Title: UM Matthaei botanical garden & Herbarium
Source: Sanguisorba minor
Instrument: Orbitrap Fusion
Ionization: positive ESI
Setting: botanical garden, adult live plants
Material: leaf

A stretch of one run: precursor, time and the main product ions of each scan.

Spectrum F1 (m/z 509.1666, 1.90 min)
big peaks (over 25%): 509.1638 | mid-size peaks (5 to 25%): 321.1160, 347.1113, 419.1342, 422.7175 | small peaks (up to 5%): 73.9336, 290.1260, 291.9487, 346.1790, 358.2090

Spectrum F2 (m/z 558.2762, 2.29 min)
big peaks (over 25%): 86.0970, 132.1020 | mid-size peaks (5 to 25%): 145.0493, 163.0602, 182.0814 | small peaks (up to 5%): 127.0389, 165.0538, 293.3097

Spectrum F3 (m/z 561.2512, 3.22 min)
big peaks (over 25%): 561.2521 | mid-size peaks (5 to 25%): 334.4339, 334.4940 | small peaks (up to 5%): 50.2802, 59.1901, 65.3317, 82.9070, 91.8173, 108.6476, 207.4333

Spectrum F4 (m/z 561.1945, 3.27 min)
big peaks (over 25%): 561.1906 | mid-size peaks (5 to 25%): 271.2222, 334.3926, 543.2437 | small peaks (up to 5%): 82.9068, 89.0299, 101.9299, 147.9443

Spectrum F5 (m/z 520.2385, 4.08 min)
big peaks (over 25%): 177.0545 | mid-size peaks (5 to 25%): 89.0602, 133.0860, 339.1066 | small peaks (up to 5%): 68.0152, 234.8801, 321.0952

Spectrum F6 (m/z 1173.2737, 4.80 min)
big peaks (over 25%): 147.0440, 163.0389, 303.0497 | mid-size peaks (5 to 25%): 309.0976 | small peaks (up to 5%): 119.0491, 291.0844, 325.0902

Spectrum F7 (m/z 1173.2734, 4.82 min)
big peaks (over 25%): 147.0440, 163.0390, 303.0497 | mid-size peaks (5 to 25%): 309.0993 | small peaks (up to 5%): 127.0389, 243.0491, 325.0918

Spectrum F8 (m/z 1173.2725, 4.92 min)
big peaks (over 25%): 147.0439, 163.0389, 303.0496 | mid-size peaks (5 to 25%): 309.0977 | small peaks (up to 5%): 127.0390, 243.0503, 281.0811, 325.0915, 549.3274, 578.7089

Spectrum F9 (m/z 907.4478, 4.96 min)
big peaks (over 25%): 153.0182, 275.0543, 303.0497 | mid-size peaks (5 to 25%): 189.1638, 191.1794, 203.1797, 339.1945, 559.3767, 691.4196, 739.3815

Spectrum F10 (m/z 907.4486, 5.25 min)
big peaks (over 25%): 153.0181, 275.0547, 303.0499 | mid-size peaks (5 to 25%): 189.1639, 191.1792, 201.1633, 203.1791, 559.3780, 691.4165, 739.3807

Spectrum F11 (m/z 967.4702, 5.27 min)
big peaks (over 25%): 163.0388 | mid-size peaks (5 to 25%): 175.1477, 181.0492, 187.1473, 191.1793, 325.0921, 529.3654, 547.3781, 571.3806, 589.3860

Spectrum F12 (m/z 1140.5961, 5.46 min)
big peaks (over 25%): 195.0652, 603.4038 | mid-size peaks (5 to 25%): 153.0546, 163.0388, 189.1637, 191.1789, 585.3936, 631.3994, 649.4091, 693.4343

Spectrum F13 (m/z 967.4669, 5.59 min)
big peaks (over 25%): 163.0388, 325.0915 | mid-size peaks (5 to 25%): 181.0495, 191.1793, 307.0804, 409.3448, 529.3666, 547.3796, 571.3782, 589.3874

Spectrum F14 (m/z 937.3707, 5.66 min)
big peaks (over 25%): 303.0497 | mid-size peaks (5 to 25%): 275.1999, 479.1677, 497.1814, 577.2440 | small peaks (up to 5%): 82.9188, 549.9979, 595.2555, 670.4122, 746.3087

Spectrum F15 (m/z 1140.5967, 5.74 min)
big peaks (over 25%): 195.0652 | mid-size peaks (5 to 25%): 135.1173, 153.0542, 191.1789, 249.0874, 525.4591, 585.3939, 603.4039, 631.4022, 649.4116

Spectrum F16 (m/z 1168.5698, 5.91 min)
big peaks (over 25%): 147.0440, 309.0964 | mid-size peaks (5 to 25%): 165.0548, 203.1795, 291.0847, 409.3448, 555.3820, 573.3909, 717.4303, 763.4399

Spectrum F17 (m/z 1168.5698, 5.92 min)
big peaks (over 25%): 147.0441, 309.0968 | mid-size peaks (5 to 25%): 165.0549, 409.3460, 555.3832, 559.3770, 601.3919, 619.3992, 745.4326, 763.4415

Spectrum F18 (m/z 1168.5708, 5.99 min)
big peaks (over 25%): 147.0439, 165.0545, 309.0967, 555.3859 | mid-size peaks (5 to 25%): 409.3474, 573.3893, 619.3930, 717.4344, 745.4319, 763.4358

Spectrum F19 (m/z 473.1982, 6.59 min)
big peaks (over 25%): 455.1847, 473.1971 | mid-size peaks (5 to 25%): 319.1949, 337.2057 | small peaks (up to 5%): 174.8401, 201.0353, 226.2867, 228.9777, 244.1767, 334.6638

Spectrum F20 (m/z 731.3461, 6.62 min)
big peaks (over 25%): 605.2408, 645.2729, 731.3471 | mid-size peaks (5 to 25%): 82.9197, 347.0949, 363.0905, 593.2450, 633.2661, 670.4083 | small peaks (up to 5%): 197.1060

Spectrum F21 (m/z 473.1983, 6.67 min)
big peaks (over 25%): 455.1861, 473.1972 | mid-size peaks (5 to 25%): 210.9680, 319.1939, 337.2045 | small peaks (up to 5%): 145.0434, 166.9411, 262.0102, 267.0725, 425.0916

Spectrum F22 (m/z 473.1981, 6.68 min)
big peaks (over 25%): 455.1877, 473.1977 | mid-size peaks (5 to 25%): 319.1945, 337.2044 | small peaks (up to 5%): 82.9243, 107.9499, 210.9671, 215.2008, 364.2735, 399.1541

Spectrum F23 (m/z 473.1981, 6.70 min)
big peaks (over 25%): 455.1861, 473.1968 | mid-size peaks (5 to 25%): 319.1936, 334.7271, 337.2057 | small peaks (up to 5%): 60.9154, 69.0062, 77.9922, 82.9403

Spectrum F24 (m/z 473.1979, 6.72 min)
big peaks (over 25%): 473.1966 | mid-size peaks (5 to 25%): 228.9787, 319.1930, 337.2045, 348.9354, 422.7595, 455.1874 | small peaks (up to 5%): 197.8099, 316.2345, 334.6600

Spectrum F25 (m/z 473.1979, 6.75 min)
big peaks (over 25%): 473.1974 | mid-size peaks (5 to 25%): 319.1936, 337.2051, 455.1853 | small peaks (up to 5%): 98.0613, 114.9617, 144.0332

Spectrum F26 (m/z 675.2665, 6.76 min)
big peaks (over 25%): 675.2636 | mid-size peaks (5 to 25%): 67.0857, 77.0674, 88.9858, 135.1616, 334.6579, 641.5225, 643.2360, 644.2458

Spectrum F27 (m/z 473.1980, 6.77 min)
big peaks (over 25%): 455.1864, 473.1974 | mid-size peaks (5 to 25%): 319.1927, 337.2067 | small peaks (up to 5%): 82.9180, 145.8484, 204.0795, 205.2372, 228.9785, 335.2166

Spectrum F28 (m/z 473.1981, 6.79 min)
big peaks (over 25%): 455.1867, 473.1976 | mid-size peaks (5 to 25%): 228.9770, 319.1952, 337.2032 | small peaks (up to 5%): 51.9085, 82.9001, 145.0718, 422.7846, 441.0731

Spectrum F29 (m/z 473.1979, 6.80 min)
big peaks (over 25%): 455.1863, 473.1977 | mid-size peaks (5 to 25%): 210.9672, 319.1931, 337.2034, 410.8146 | small peaks (up to 5%): 182.9011, 423.6544

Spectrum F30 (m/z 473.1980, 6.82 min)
big peaks (over 25%): 455.1852, 473.1968 | mid-size peaks (5 to 25%): 210.9675, 296.1581, 319.1930, 334.6774, 337.2043, 399.1602 | small peaks (up to 5%): 185.9634, 212.0273
